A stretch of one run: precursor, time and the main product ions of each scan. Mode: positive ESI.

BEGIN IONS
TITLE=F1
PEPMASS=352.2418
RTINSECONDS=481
59.0523 61
74.0978 999
87.0445 57
101.0597 46
115.0749 76
173.1179 40
175.1331 44
203.1282 50
233.1768 37
279.0935 49
291.2134 34
307.2110 27
335.2054 106
335.2530 32
335.2848 22
352.2400 989
END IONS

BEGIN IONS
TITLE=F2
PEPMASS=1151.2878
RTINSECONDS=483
299.0621 21
355.0707 69
359.0288 22
371.1011 85
429.0894 72
445.1190 72
503.1070 28
1111.2896 106
1146.3260 999
1147.3339 58
1151.3022 534
END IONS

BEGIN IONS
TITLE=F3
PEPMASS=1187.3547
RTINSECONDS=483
59.0627 25
371.1016 29
429.0874 25
1111.2615 23
1111.3007 32
1116.2887 42
1146.3218 702
1147.3228 31
1151.2987 999
1187.3531 966
END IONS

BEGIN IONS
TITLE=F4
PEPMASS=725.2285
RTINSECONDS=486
335.1252 44
355.0706 59
359.0292 112
413.2676 22
429.0905 161
684.1984 999
725.2321 59
END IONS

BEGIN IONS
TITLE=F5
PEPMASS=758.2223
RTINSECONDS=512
149.0440 7
167.0548 10
221.0829 6
225.0422 12
239.0946 29
281.0507 17
285.0090 6
295.1033 7
299.0612 151
341.0163 8
344.9755 11
355.0692 48
359.0275 70
415.0359 49
429.0880 86
503.1069 124
741.1953 6
755.8041 6
758.2202 999
END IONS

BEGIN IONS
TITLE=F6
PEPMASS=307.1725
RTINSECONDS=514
59.0493 82
59.0618 549
84.0886 39
88.1116 40
102.1287 86
127.0838 48
128.9506 97
134.0947 333
149.0215 78
155.0084 80
163.0389 109
165.0895 110
171.1375 112
182.1000 58
182.1247 58
199.0931 151
205.0357 122
205.0619 61
220.1688 95
220.1791 427
220.9709 999
222.9281 127
223.1171 334
224.1066 208
224.1436 223
224.1735 495
247.0040 285
265.1324 174
265.1573 156
272.1463 106
290.1609 145
290.1767 73
290.1972 109
290.2323 254
290.2684 273
290.2849 36
END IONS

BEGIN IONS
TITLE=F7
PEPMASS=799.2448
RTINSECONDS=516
59.0627 121
149.0229 47
150.0268 14
167.0305 17
233.1734 7
261.1532 7
279.1603 15
391.2851 114
392.2862 94
737.4391 31
738.9677 8
739.4220 19
739.4769 9
755.4216 11
755.4474 8
755.4742 14
755.5056 7
757.7457 5
796.7298 5
799.2497 999
END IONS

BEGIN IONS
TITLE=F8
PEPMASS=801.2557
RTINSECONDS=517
59.0626 38
139.1216 22
391.2833 70
392.2882 65
700.4837 28
737.4313 33
737.4640 21
739.4357 25
739.4775 32
755.4429 51
799.2488 999
799.3759 29
799.4737 176
799.5836 197
799.7004 43
801.2438 424
END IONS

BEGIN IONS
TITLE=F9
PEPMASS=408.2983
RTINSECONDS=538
71.0869 22
130.1588 29
149.0229 999
167.0331 162
195.1218 28
279.1591 93
391.2842 392
391.3431 23
END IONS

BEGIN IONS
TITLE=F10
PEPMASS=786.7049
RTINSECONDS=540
441.2915 29
647.4579 999
647.5521 25
786.6985 123
END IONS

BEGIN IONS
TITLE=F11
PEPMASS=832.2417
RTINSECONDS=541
167.0543 5
221.0837 6
225.0398 8
239.0943 35
281.0493 6
285.0095 9
295.1032 6
299.0608 66
355.0680 232
359.0279 25
373.0814 14
415.0343 25
418.9958 6
429.0883 36
489.0605 5
503.1069 33
577.1260 17
579.5336 5
647.4576 106
786.5253 73
786.6079 13
786.6993 68
815.2066 5
832.2389 999
END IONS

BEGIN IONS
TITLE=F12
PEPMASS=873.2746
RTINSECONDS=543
579.5364 171
601.5152 229
699.4891 999
699.5956 256
873.2632 257
END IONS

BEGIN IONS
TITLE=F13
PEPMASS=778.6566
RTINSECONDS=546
239.0583 51
255.0533 54
271.0482 110
289.0586 43
479.3046 59
491.3401 277
507.3362 77
579.5331 61
731.5849 53
743.6155 999
760.6506 32
761.6342 308
778.6552 900
END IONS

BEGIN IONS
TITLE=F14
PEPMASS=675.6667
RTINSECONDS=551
281.2838 50
360.3509 603
638.5916 81
640.6270 999
641.6896 237
641.9211 59
642.0864 273
642.1230 34
642.2991 212
642.4739 348
642.6671 213
642.8799 105
658.6382 76
675.6644 96
END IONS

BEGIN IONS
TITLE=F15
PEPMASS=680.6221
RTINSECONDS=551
360.3523 9
607.3897 7
640.6286 19
645.6393 11
663.4547 21
678.4542 50
680.6194 999
END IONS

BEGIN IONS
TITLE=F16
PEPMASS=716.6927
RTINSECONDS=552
59.0629 337
581.5409 73
644.6412 90
696.5952 999
716.6918 771
END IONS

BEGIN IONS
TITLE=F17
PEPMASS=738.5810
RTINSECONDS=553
581.5403 26
644.6370 37
680.6161 70
696.5950 475
716.6936 999
738.5792 196
END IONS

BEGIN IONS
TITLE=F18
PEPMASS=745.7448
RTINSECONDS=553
88.0762 24
88.1130 173
580.5391 23
680.6216 194
696.5938 376
716.6863 999
738.5803 455
745.7359 256
END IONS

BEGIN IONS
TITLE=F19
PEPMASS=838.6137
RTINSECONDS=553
419.2443 124
641.6309 29
644.6261 22
680.6165 200
696.5918 282
716.6942 583
738.5765 366
745.6533 30
745.7299 363
761.5094 36
773.5462 33
778.5885 999
838.6077 806
END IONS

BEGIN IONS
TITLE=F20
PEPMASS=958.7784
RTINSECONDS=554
301.1412 300
680.6208 999
778.5900 93
838.6136 52
958.7761 349
END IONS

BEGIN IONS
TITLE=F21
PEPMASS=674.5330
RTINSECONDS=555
359.3464 163
638.6138 25
639.6220 999
642.6370 93
664.6492 99
END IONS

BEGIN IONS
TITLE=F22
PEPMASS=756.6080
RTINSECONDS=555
337.2433 30
355.2517 124
360.3572 32
361.3566 45
362.3573 32
373.2624 24
640.6304 24
641.6421 20
642.6378 968
696.5836 272
718.7091 135
756.6085 999
END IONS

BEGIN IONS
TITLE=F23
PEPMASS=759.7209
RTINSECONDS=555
102.0917 22
337.2413 24
355.2525 195
362.3615 21
373.2639 46
640.6234 29
642.6340 641
696.5820 439
718.6993 80
756.6108 999
END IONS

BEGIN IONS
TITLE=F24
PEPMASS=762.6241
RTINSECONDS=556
343.2563 24
355.2516 115
373.2656 35
640.6313 27
642.6335 418
680.6220 999
696.5855 259
702.5964 39
702.6236 32
718.7078 40
756.6052 748
759.5961 57
759.7481 36
762.6228 601
END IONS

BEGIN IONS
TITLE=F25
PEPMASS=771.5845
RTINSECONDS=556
343.2569 21
355.2547 41
640.6228 21
642.6349 185
680.6216 999
696.5869 121
702.6058 54
756.6026 474
759.5823 43
762.6171 458
771.5888 108
END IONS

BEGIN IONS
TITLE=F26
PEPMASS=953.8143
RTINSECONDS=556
279.1559 93
343.2597 22
355.2528 41
370.2316 25
640.6234 180
642.6361 197
675.6759 70
680.6234 999
696.5864 122
702.5913 24
702.6263 25
711.5463 29
711.5792 41
718.7065 25
756.6088 392
759.5771 28
759.6113 23
759.7192 27
762.6247 455
771.5121 26
771.5497 33
771.5880 208
END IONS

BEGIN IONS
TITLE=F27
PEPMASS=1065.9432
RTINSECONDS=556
149.0229 56
205.0869 24
279.1603 151
343.2654 29
355.2584 44
360.3485 52
391.2877 174
640.6306 382
642.6404 232
675.6667 76
680.6246 999
696.5496 20
696.5746 43
696.5997 75
702.5784 47
702.6094 36
702.6329 23
711.5660 43
718.7111 56
753.5541 31
756.6055 299
756.6339 117
759.5783 31
759.6111 30
759.6357 20
762.5822 34
762.6242 452
771.5749 162
771.6147 57
771.6541 33
953.6079 45
953.6833 24
953.7756 21
953.8411 35
1065.9277 69
END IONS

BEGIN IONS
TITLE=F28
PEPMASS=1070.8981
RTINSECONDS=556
279.1581 40
391.2839 101
413.2642 685
640.6292 200
642.6361 99
675.6663 51
679.6058 26
680.6246 999
696.5801 55
696.6066 33
702.6288 22
711.5848 31
718.7043 27
753.5941 22
756.6134 223
759.5997 50
762.6234 281
771.5787 121
953.8072 23
1065.9156 28
1065.9531 28
1070.8883 698
END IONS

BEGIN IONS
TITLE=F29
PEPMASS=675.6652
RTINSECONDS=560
360.3514 158
640.6271 999
675.6639 105
END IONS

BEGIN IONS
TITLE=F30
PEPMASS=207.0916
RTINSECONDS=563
59.0513 34
62.9807 139
65.9252 186
80.9494 151
118.0641 139
121.9760 459
123.0289 32
124.0864 32
124.9321 65
124.9439 98
130.0668 67
142.9449 118
147.0431 155
149.0179 36
150.0285 98
151.0263 220
151.0337 36
160.9599 421
162.0613 56
165.0985 37
165.1366 37
165.9192 38
165.9615 629
165.9693 207
183.9774 999
190.1104 20
END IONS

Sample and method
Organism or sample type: Mus musculus
Method: QTOF positive mode
Run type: standard
Material: lipid standards
Title: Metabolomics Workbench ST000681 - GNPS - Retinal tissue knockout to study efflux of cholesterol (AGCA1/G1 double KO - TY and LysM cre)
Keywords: Metabolomics Workbench, ST000681, MS analysis
